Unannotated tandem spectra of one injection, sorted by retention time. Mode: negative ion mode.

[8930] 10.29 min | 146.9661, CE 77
61.988 100

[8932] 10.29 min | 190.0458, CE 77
42.967 11
69.007 13
77.029 48
108.043 100

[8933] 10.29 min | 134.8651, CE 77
69.960 2
75.009 5
92.919 2
134.866 100

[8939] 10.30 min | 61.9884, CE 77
45.994 7
61.988 100

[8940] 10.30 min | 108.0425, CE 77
77.029 100
108.043 47

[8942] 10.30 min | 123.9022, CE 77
71.012 5
81.117 5
94.029 6
123.902 100

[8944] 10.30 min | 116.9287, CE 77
43.510 5
44.197 6
62.749 6
86.330 6
99.926 38
112.562 6
116.929 100

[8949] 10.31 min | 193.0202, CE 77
48.804 5
52.700 6
61.988 100
64.907 6
108.043 10

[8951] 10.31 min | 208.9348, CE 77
91.404 98
103.310 100
169.326 84

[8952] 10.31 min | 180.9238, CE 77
47.122 23
83.025 100
94.704 27
155.149 22
180.924 27

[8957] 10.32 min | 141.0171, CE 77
59.014 100

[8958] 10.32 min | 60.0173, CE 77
60.017 100

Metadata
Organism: Escherichia coli
Acquired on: Thermo Orbitrap Exploris 240
This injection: material: bacterial cell pellet; strain: clinical isolate; treatment: untreated growth control; time: 0 h
Study: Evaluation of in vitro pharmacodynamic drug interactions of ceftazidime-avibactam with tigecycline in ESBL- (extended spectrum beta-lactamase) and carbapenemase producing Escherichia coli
